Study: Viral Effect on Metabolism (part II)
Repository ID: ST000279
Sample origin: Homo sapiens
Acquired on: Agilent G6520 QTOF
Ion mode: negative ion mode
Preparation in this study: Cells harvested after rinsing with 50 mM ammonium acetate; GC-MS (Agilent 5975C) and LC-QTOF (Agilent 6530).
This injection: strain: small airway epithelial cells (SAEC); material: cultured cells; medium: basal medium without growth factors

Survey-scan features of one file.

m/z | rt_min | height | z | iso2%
607.382 | 7.67 | 9.3e2 | - | -
339.033 | 7.68 | 2.0e3 | - | -
352.855 | 7.68 | 1.0e3 | - | -
234.049 | 7.68 | 9.9e2 | - | -
347.084 | 7.68 | 9.6e2 | - | -
248.047 | 7.70 | 1.9e3 | - | -
74.025 | 7.70 | 1.8e3 | - | -
344.983 | 7.70 | 1.6e3 | - | -
257.045 | 7.70 | 1.3e3 | - | -
341.026 | 7.72 | 1.2e3 | - | -
117.058 | 7.73 | 1.1e3 | - | -
205.053 | 7.77 | 1.6e3 | - | -
316.072 | 7.77 | 1.2e3 | - | -
365.108 | 7.77 | 1.1e3 | - | -
234.046 | 7.77 | 9.7e2 | - | -
277.049 | 7.77 | 9.3e2 | - | -
273.012 | 7.78 | 1.1e3 | - | -
287.099 | 7.78 | 1.0e3 | - | -
351.091 | 7.78 | 9.9e2 | - | -
325.184 | 7.80 | 1.1e3 | - | -
134.046 | 7.82 | 1.6e3 | - | -
289.073 | 7.82 | 1.2e3 | - | -
194.936 | 7.82 | 1.1e3 | - | -
416.266 | 7.82 | 9.7e2 | - | -
330.121 | 7.83 | 2.1e3 | - | -
194.986 | 7.83 | 1.2e3 | - | -
165.020 | 7.83 | 1.1e3 | - | -
394.974 | 7.87 | 1.8e3 | - | -
140.032 | 7.87 | 1.4e3 | - | -
435.112 | 7.87 | 9.9e2 | - | -
318.149 | 7.87 | 9.7e2 | - | -
273.006 | 7.88 | 1.3e3 | - | -
275.103 | 7.88 | 1.2e3 | - | -
129.054 | 7.88 | 1.1e3 | - | -
330.979 | 7.90 | 2.5e3 | - | -
494.968 | 7.90 | 1.6e3 | - | -
267.068 | 7.90 | 1.1e3 | - | -
341.013 | 7.90 | 9.3e2 | - | -
391.090 | 7.92 | 1.0e3 | - | -
894.946 | 7.93 | 1.2e3 | - | -
192.069 | 7.93 | 9.8e2 | - | -
444.971 | 7.95 | 1.8e3 | - | -
319.026 | 7.95 | 1.7e3 | - | -
223.010 | 7.95 | 1.6e3 | - | -
279.004 | 7.95 | 1.0e3 | - | -
344.099 | 7.97 | 1.1e3 | - | -
359.068 | 7.98 | 1.9e3 | - | -
119.135 | 7.98 | 1.4e3 | - | -
391.096 | 7.98 | 9.4e2 | - | -
430.973 | 8.00 | 1.8e3 | - | -
519.114 | 8.00 | 1.5e3 | - | -
384.142 | 8.02 | 2.0e3 | - | -
263.036 | 8.02 | 1.7e3 | - | -
894.942 | 8.02 | 1.3e3 | - | -
449.127 | 8.02 | 9.6e2 | - | -
352.075 | 8.02 | 9.4e2 | - | -
358.134 | 8.03 | 2.1e3 | - | -
482.166 | 8.03 | 1.9e3 | - | -
435.117 | 8.03 | 1.0e3 | - | -
498.138 | 8.05 | 1.3e3 | - | -
513.109 | 8.05 | 1.1e3 | - | -
503.145 | 8.07 | 1.7e3 | - | -
665.188 | 8.07 | 1.7e3 | 1 | -
426.153 | 8.07 | 9.0e2 | - | -
330.094 | 8.08 | 2.6e3 | - | -
375.119 | 8.08 | 1.6e3 | 1 | -
344.979 | 8.08 | 1.3e3 | - | -
649.214 | 8.10 | 1.8e3 | 1 | -
194.989 | 8.10 | 9.4e2 | - | -
211.065 | 8.12 | 2.0e3 | - | -
519.120 | 8.12 | 1.4e3 | - | -
359.127 | 8.12 | 1.2e3 | - | -
331.087 | 8.13 | 1.8e3 | - | -
129.050 | 8.17 | 1.7e3 | - | -
539.120 | 8.17 | 1.6e3 | - | -
555.094 | 8.17 | 1.5e3 | 1 | 48
311.169 | 8.20 | 1.3e3 | - | -
129.046 | 8.22 | 1.8e3 | - | -
389.039 | 8.22 | 1.6e3 | - | -
225.003 | 8.22 | 1.3e3 | - | -
444.987 | 8.25 | 1.6e3 | - | -
446.998 | 8.27 | 1.1e3 | - | -
265.149 | 8.28 | 1.1e3 | - | -
347.084 | 8.33 | 9.4e2 | - | -
129.044 | 8.38 | 1.3e3 | - | -
220.992 | 8.42 | 2.1e3 | - | -
444.991 | 8.42 | 2.1e3 | - | -
265.147 | 8.45 | 1.2e3 | - | -
124.995 | 8.48 | 1.4e3 | - | -
339.034 | 8.48 | 1.2e3 | - | -
429.027 | 8.50 | 1.6e3 | - | -
146.174 | 8.50 | 1.1e3 | - | -
262.977 | 8.53 | 2.1e3 | - | -
276.952 | 8.53 | 9.9e2 | - | -
332.060 | 8.55 | 1.2e3 | - | -
780.028 | 8.55 | 9.3e2 | - | -
262.063 | 8.57 | 1.1e3 | - | -
209.069 | 8.58 | 1.6e3 | - | -
267.070 | 8.58 | 1.2e3 | - | -
320.933 | 8.58 | 1.1e3 | - | -
204.023 | 8.62 | 2.2e3 | - | -
387.055 | 8.65 | 2.2e3 | - | -
308.084 | 8.65 | 1.4e3 | - | -
129.091 | 8.65 | 1.2e3 | - | -
267.066 | 8.65 | 1.1e3 | - | -
706.995 | 8.65 | 1.1e3 | - | -
430.998 | 8.65 | 1.0e3 | - | -
325.186 | 8.67 | 1.1e3 | - | -
315.113 | 8.67 | 1.0e3 | - | -
377.086 | 8.67 | 9.9e2 | - | -
191.019 | 8.67 | 9.4e2 | - | -
251.071 | 8.68 | 2.2e3 | - | -
192.995 | 8.68 | 1.2e3 | - | -
258.922 | 8.68 | 9.0e2 | - | -
461.266 | 8.70 | 1.1e3 | - | -
267.070 | 8.70 | 9.3e2 | - | -
206.023 | 8.70 | 9.2e2 | - | -
661.368 | 8.72 | 1.2e3 | - | -
336.907 | 8.72 | 9.3e2 | - | -
401.074 | 8.73 | 9.2e2 | - | -
199.804 | 8.75 | 1.9e3 | - | -
287.987 | 8.75 | 1.1e3 | - | -
489.275 | 8.75 | 9.1e2 | - | -
257.067 | 8.75 | 9.0e2 | - | -
339.045 | 8.77 | 1.5e3 | - | -
418.092 | 8.77 | 1.2e3 | - | -
404.074 | 8.78 | 1.1e3 | - | -
331.085 | 8.78 | 9.0e2 | - | -
461.261 | 8.78 | 8.9e2 | - | -
194.990 | 8.80 | 1.5e3 | - | -
468.242 | 8.82 | 9.5e2 | - | -
470.251 | 8.83 | 1.5e3 | - | -
894.946 | 8.83 | 1.0e3 | - | -
307.006 | 8.85 | 1.2e3 | - | -
406.070 | 8.85 | 1.1e3 | - | -
325.025 | 8.87 | 1.8e3 | - | -
211.066 | 8.87 | 1.4e3 | - | -
421.094 | 8.88 | 1.5e3 | - | -
780.028 | 8.88 | 1.2e3 | - | -
223.014 | 8.88 | 8.9e2 | - | -
388.131 | 8.90 | 1.5e3 | - | -
297.029 | 8.90 | 1.4e3 | - | -
420.090 | 8.90 | 1.4e3 | - | -
489.270 | 8.90 | 1.2e3 | - | -
172.831 | 8.90 | 1.1e3 | - | -
136.891 | 8.90 | 1.0e3 | - | -
192.034 | 8.90 | 1.0e3 | - | -
195.030 | 8.92 | 1.2e3 | - | -
271.154 | 8.92 | 1.2e3 | - | -
444.974 | 8.92 | 1.1e3 | - | -
430.977 | 8.92 | 9.6e2 | - | -
277.052 | 8.93 | 1.5e3 | - | -
423.092 | 8.93 | 1.2e3 | - | -
222.014 | 8.93 | 1.2e3 | - | -
365.028 | 8.93 | 1.0e3 | - | -
208.936 | 8.95 | 1.7e3 | - | -
502.247 | 8.95 | 1.2e3 | - | -
317.090 | 8.95 | 1.2e3 | - | -
663.352 | 8.95 | 1.1e3 | - | -
461.267 | 8.95 | 1.0e3 | - | -
138.020 | 8.95 | 8.8e2 | - | -
318.064 | 8.97 | 1.1e3 | - | -
112.985 | 8.97 | 1.0e3 | - | -
341.030 | 8.98 | 1.1e3 | - | -
352.857 | 8.98 | 9.2e2 | - | -
365.033 | 9.00 | 1.3e3 | - | -
387.056 | 9.02 | 1.4e3 | - | -
262.059 | 9.03 | 2.0e3 | - | -
346.091 | 9.03 | 8.8e2 | - | -
339.035 | 9.05 | 2.3e3 | - | -
635.354 | 9.05 | 1.2e3 | - | -
170.833 | 9.07 | 1.3e3 | - | -
468.238 | 9.07 | 1.2e3 | - | -
247.182 | 9.07 | 9.4e2 | - | -
502.245 | 9.07 | 9.4e2 | - | -
208.934 | 9.08 | 2.4e3 | - | -
250.040 | 9.08 | 2.0e3 | - | -
487.280 | 9.10 | 1.9e3 | - | -
365.029 | 9.10 | 1.3e3 | - | -
156.065 | 9.10 | 1.1e3 | - | -
325.181 | 9.10 | 9.7e2 | - | -
298.991 | 9.12 | 2.3e3 | - | -
148.989 | 9.12 | 1.8e3 | - | -
152.883 | 9.12 | 1.6e3 | - | -
394.976 | 9.12 | 9.9e2 | - | -
251.066 | 9.13 | 1.9e3 | - | -
413.098 | 9.13 | 1.6e3 | - | -
161.994 | 9.13 | 1.3e3 | - | -
266.803 | 9.13 | 1.2e3 | - | -
195.033 | 9.13 | 1.2e3 | - | -
311.167 | 9.13 | 1.1e3 | - | -
445.218 | 9.13 | 9.7e2 | - | -
347.086 | 9.15 | 1.9e3 | - | -
268.801 | 9.15 | 1.8e3 | - | -
113.035 | 9.15 | 1.5e3 | - | -
304.097 | 9.15 | 1.1e3 | - | -
268.799 | 9.17 | 1.8e3 | - | -
271.157 | 9.17 | 1.3e3 | - | -
136.890 | 9.17 | 1.2e3 | - | -
150.887 | 9.18 | 1.7e3 | - | -
